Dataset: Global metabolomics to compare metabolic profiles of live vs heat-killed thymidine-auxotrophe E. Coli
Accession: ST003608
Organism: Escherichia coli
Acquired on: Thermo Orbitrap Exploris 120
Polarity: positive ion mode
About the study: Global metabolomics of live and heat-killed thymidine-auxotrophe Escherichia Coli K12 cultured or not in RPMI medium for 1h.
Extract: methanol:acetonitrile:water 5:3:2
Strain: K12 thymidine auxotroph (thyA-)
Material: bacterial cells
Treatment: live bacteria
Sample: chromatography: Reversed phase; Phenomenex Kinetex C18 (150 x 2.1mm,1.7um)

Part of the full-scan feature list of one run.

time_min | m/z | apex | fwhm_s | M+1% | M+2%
1.91 | 110.522 | 4.3e6 | 2 | - | -
1.93 | 98.512 | 2.1e7 | 1 | 0 | -
1.93 | 111.020 | 7.0e6 | 4 | - | -
1.93 | 110.020 | 3.9e7 | 2 | 0 | -
1.93 | 98.512 | 1.9e7 | 3 | 0 | -
1.94 | 274.274 | 2.9e6 | 2 | 20 | -
1.95 | 113.964 | 3.4e6 | 3 | - | -
1.97 | 89.507 | 1.3e7 | 2 | - | -
1.97 | 429.217 | 1.6e6 | 1 | 29 | 5
1.98 | 89.507 | 7.3e6 | 1 | - | -
1.99 | 111.020 | 4.4e6 | 4 | - | -
2.00 | 98.512 | 6.3e6 | 1 | - | -
2.00 | 331.248 | 2.1e6 | 2 | 19 | 3
2.00 | 353.230 | 1.5e6 | 2 | 19 | -
2.01 | 110.020 | 1.3e7 | 1 | 1 | -
2.01 | 427.267 | 2.3e6 | 2 | 22 | 3
2.02 | 98.512 | 4.9e6 | 2 | - | -
2.06 | 409.162 | 2.4e6 | 2 | 24 | 3
2.07 | 353.230 | 3.1e6 | 2 | 20 | 2
2.07 | 111.020 | 2.3e6 | 1 | - | -
2.07 | 331.248 | 2.1e6 | 2 | 19 | 2
2.08 | 110.020 | 5.9e6 | 3 | - | -
2.08 | 98.512 | 1.9e6 | 2 | - | -
2.09 | 98.512 | 1.8e6 | 3 | - | -
2.10 | 158.154 | 5.5e6 | 1 | 10 | -
2.11 | 111.020 | 2.0e6 | 5 | - | -
2.22 | 195.102 | 1.4e6 | 2 | 11 | -
2.23 | 326.378 | 1.6e6 | 2 | 22 | 2
2.25 | 111.020 | 2.4e6 | 6 | - | -
2.26 | 111.020 | 2.5e6 | 1 | - | -
2.27 | 110.020 | 3.3e6 | 2 | - | -
2.28 | 111.020 | 2.7e6 | 1 | - | -
2.29 | 111.020 | 2.6e6 | 7 | - | -
2.30 | 110.020 | 3.1e6 | 3 | - | -
2.34 | 399.251 | 1.7e6 | 2 | 19 | 2
2.34 | 306.264 | 1.4e6 | 2 | 18 | -
2.37 | 144.982 | 2.2e6 | 10 | - | -
2.41 | 85.076 | 1.5e6 | 9 | 3 | -
2.42 | 338.342 | 1.3e7 | 3 | 25 | 3
2.43 | 110.020 | 2.2e6 | 3 | - | -
2.61 | 85.076 | 1.6e6 | 3 | - | -
2.61 | 226.951 | 1.7e6 | 26 | - | -
2.62 | 130.159 | 2.0e6 | 26 | - | -
2.62 | 102.128 | 1.4e6 | 22 | - | -
2.65 | 111.020 | 3.0e6 | 1 | - | -
2.67 | 111.020 | 3.7e6 | 3 | - | -
2.69 | 112.018 | 1.4e6 | 29 | - | -
2.70 | 111.020 | 3.5e6 | 2 | - | -
2.71 | 85.076 | 1.6e6 | 5 | - | -
2.71 | 124.087 | 2.0e6 | 5 | - | -
2.71 | 184.986 | 1.3e6 | 20 | - | -
2.73 | 111.020 | 3.8e6 | 2 | - | -
2.74 | 124.087 | 2.0e6 | 5 | 7 | -
2.74 | 226.951 | 1.5e6 | 5 | - | -
2.75 | 111.020 | 3.7e6 | 1 | - | -
2.76 | 110.020 | 1.9e6 | 3 | - | -
2.79 | 110.020 | 2.0e6 | 2 | - | -
2.80 | 69.045 | 1.7e6 | 18 | - | -
2.80 | 130.159 | 2.0e6 | 23 | - | -
2.80 | 74.096 | 1.2e6 | 22 | - | -
2.82 | 256.263 | 1.2e6 | 2 | 15 | -
2.83 | 111.020 | 4.2e6 | 1 | - | -
2.85 | 110.020 | 2.7e6 | 3 | - | -
2.86 | 144.982 | 3.0e6 | 35 | - | -
2.86 | 112.018 | 1.6e6 | 34 | - | -
2.86 | 182.985 | 1.1e6 | 11 | - | -
2.87 | 85.076 | 1.6e6 | 4 | - | -
2.87 | 83.061 | 1.2e6 | 1 | - | -
2.88 | 69.045 | 1.6e6 | 19 | - | -
2.88 | 184.986 | 1.6e6 | 14 | - | -
2.90 | 110.020 | 2.3e6 | 3 | - | -
2.92 | 226.951 | 1.4e6 | 8 | - | -
2.94 | 111.020 | 3.6e6 | 1 | - | -
2.98 | 85.076 | 1.7e6 | 5 | - | -
3.01 | 144.982 | 3.2e6 | 7 | - | -
3.05 | 124.087 | 2.3e6 | 13 | - | -
3.05 | 85.076 | 1.7e6 | 9 | - | -
3.05 | 111.020 | 2.6e6 | 1 | - | -
3.11 | 111.020 | 2.7e6 | 3 | - | -
3.15 | 124.087 | 2.0e6 | 4 | 7 | -
3.16 | 111.020 | 2.5e6 | 2 | - | -
3.16 | 74.096 | 1.2e6 | 21 | 5 | -
3.23 | 111.020 | 2.7e6 | 4 | - | -
3.24 | 102.128 | 1.5e6 | 32 | - | -
3.24 | 184.986 | 1.3e6 | 8 | - | -
3.24 | 409.184 | 1.9e6 | 2 | 18 | 18
3.25 | 111.020 | 2.3e6 | 2 | - | -
3.25 | 74.096 | 1.4e6 | 2 | - | -
3.26 | 111.020 | 2.3e6 | 5 | - | -
3.29 | 124.087 | 2.5e6 | 3 | 7 | -
3.30 | 184.986 | 1.3e6 | 16 | - | -
3.34 | 111.020 | 2.1e6 | 1 | - | -
3.36 | 144.982 | 3.0e6 | 7 | - | -
3.36 | 130.159 | 2.3e6 | 17 | - | -
3.36 | 69.045 | 2.0e6 | 16 | - | -
3.36 | 102.128 | 1.7e6 | 8 | - | -
3.36 | 146.980 | 1.7e6 | 77 | - | -
3.46 | 85.076 | 2.1e6 | 2 | - | -
3.47 | 81.045 | 2.0e6 | 21 | - | -
3.47 | 99.055 | 1.3e6 | 6 | - | -
3.47 | 69.045 | 2.6e6 | 4 | - | -
3.47 | 130.159 | 2.4e6 | 10 | - | -
3.47 | 102.128 | 1.8e6 | 6 | - | -
3.48 | 113.071 | 1.2e6 | 25 | - | -
3.50 | 216.923 | 1.3e6 | 5 | - | -
3.50 | 536.166 | 3.3e6 | 6 | 45 | 27
3.51 | 111.020 | 2.3e6 | 7 | - | -
3.53 | 102.128 | 1.7e6 | 3 | - | -
3.54 | 69.045 | 2.2e6 | 1 | - | -
3.55 | 124.087 | 3.2e6 | 2 | 7 | -
3.55 | 99.055 | 1.5e6 | 2 | 4 | -
3.55 | 85.076 | 2.5e6 | 5 | - | -
3.56 | 184.986 | 1.2e6 | 2 | - | -
3.58 | 124.087 | 3.0e6 | 4 | - | -
3.60 | 102.128 | 1.6e6 | 3 | - | -
3.61 | 85.076 | 2.7e6 | 4 | 3 | -
3.61 | 124.087 | 2.6e6 | 2 | - | -
3.61 | 99.055 | 1.2e6 | 2 | - | -
3.61 | 113.071 | 1.1e6 | 10 | - | -
3.62 | 83.061 | 1.7e6 | 6 | 3 | -
3.63 | 85.076 | 2.4e6 | 2 | 3 | -
3.64 | 124.087 | 2.4e6 | 2 | - | -
3.66 | 102.128 | 2.1e6 | 3 | - | -
3.68 | 90.977 | 1.3e6 | 1 | - | -
3.69 | 216.923 | 2.4e6 | 4 | - | -
3.69 | 102.128 | 4.2e6 | 2 | - | -
3.70 | 69.045 | 4.6e6 | 3 | 2 | -
3.70 | 294.939 | 1.4e6 | 4 | 5 | -
3.71 | 102.128 | 5.5e6 | 1 | 6 | -
3.71 | 153.139 | 3.0e6 | 6 | 9 | -
3.71 | 88.112 | 3.0e6 | 2 | 4 | -
3.71 | 150.128 | 2.6e6 | 19 | 11 | -
3.71 | 74.096 | 2.3e6 | 6 | 3 | -
3.71 | 158.964 | 2.0e6 | 5 | - | -
3.71 | 122.097 | 1.3e6 | 16 | 9 | -
3.71 | 213.142 | 1.2e6 | 73 | 9 | -
3.71 | 144.982 | 7.0e6 | 4 | 4 | 48
3.71 | 226.951 | 6.3e6 | 5 | 3 | 1
3.71 | 216.923 | 3.1e6 | 1 | 2 | 34
3.71 | 90.977 | 2.0e6 | 2 | - | -
3.71 | 362.926 | 1.4e6 | 4 | 6 | -
3.71 | 430.914 | 1.2e6 | 4 | 7 | -
3.72 | 130.159 | 6.9e6 | 6 | 10 | -
3.72 | 69.045 | 4.5e6 | 1 | 2 | -
3.73 | 393.298 | 1.1e7 | 2 | 23 | 3
3.73 | 110.020 | 3.4e6 | 1 | - | -
3.73 | 98.512 | 1.2e6 | 1 | - | -
3.74 | 111.020 | 4.6e7 | 1 | - | -
3.74 | 139.988 | 5.1e6 | 1 | - | -
3.74 | 109.023 | 3.5e6 | 1 | - | -
3.74 | 132.531 | 2.3e6 | 1 | - | -
3.74 | 205.017 | 2.1e6 | 1 | 17 | -
3.74 | 130.533 | 2.0e6 | 1 | - | -
3.74 | 91.505 | 1.6e6 | 1 | - | -
3.74 | 159.969 | 1.5e6 | 1 | - | -
3.74 | 371.316 | 1.2e6 | 3 | 24 | -
3.74 | 112.018 | 2.8e7 | 2 | - | -
3.74 | 94.045 | 6.5e6 | 2 | - | -
3.74 | 102.034 | 5.4e6 | 1 | - | -
3.74 | 68.993 | 1.2e6 | 1 | - | -
3.74 | 141.959 | 2.0e7 | 1 | - | -
3.74 | 110.521 | 1.3e7 | 9 | - | -
3.74 | 132.531 | 6.0e6 | 1 | - | -
3.74 | 124.087 | 3.3e6 | 1 | - | -
3.74 | 110.520 | 3.2e6 | 1 | - | -
3.74 | 167.013 | 2.1e6 | 1 | - | -
3.74 | 82.537 | 2.0e6 | 2 | - | -
3.74 | 77.999 | 1.7e6 | 1 | - | -
3.74 | 99.056 | 1.3e6 | 1 | - | -
3.75 | 207.018 | 7.0e6 | 3 | 7 | 32
3.75 | 81.521 | 3.1e6 | 1 | - | -
3.75 | 165.991 | 2.3e6 | 3 | - | -
3.75 | 330.916 | 2.3e6 | 3 | - | -
3.75 | 184.001 | 1.7e6 | 3 | - | -
3.75 | 151.035 | 1.2e6 | 2 | 14 | 19
3.75 | 89.507 | 8.6e7 | 1 | - | -
3.75 | 112.018 | 4.1e7 | 3 | - | -
3.75 | 184.986 | 2.3e7 | 3 | 6 | 37
3.75 | 99.512 | 1.8e7 | 2 | - | -
3.75 | 131.534 | 1.5e7 | 1 | - | -
3.75 | 139.988 | 1.0e7 | 2 | 5 | 39
3.75 | 90.507 | 9.5e6 | 3 | - | -
3.75 | 111.522 | 9.4e6 | 3 | - | -
3.75 | 97.515 | 8.1e6 | 2 | - | -
3.75 | 88.509 | 4.6e6 | 1 | - | -
3.75 | 112.520 | 4.0e6 | 3 | - | -
3.75 | 91.505 | 3.5e6 | 3 | - | -
3.75 | 140.996 | 2.5e6 | 3 | - | -
3.75 | 122.547 | 2.5e6 | 4 | - | -
3.75 | 181.988 | 1.9e6 | 2 | - | -
3.75 | 115.964 | 1.8e6 | 1 | - | -
3.75 | 143.959 | 1.7e6 | 2 | - | -
3.75 | 132.035 | 1.7e6 | 2 | - | -
3.75 | 226.012 | 1.6e6 | 2 | - | -
3.75 | 112.518 | 1.6e6 | 4 | - | -
3.75 | 98.014 | 1.5e6 | 2 | - | -
3.75 | 89.008 | 1.4e6 | 3 | - | -
3.75 | 188.979 | 1.2e6 | 3 | - | -
3.76 | 111.020 | 1.0e8 | 3 | 0 | 6
3.76 | 102.034 | 1.6e7 | 1 | - | -
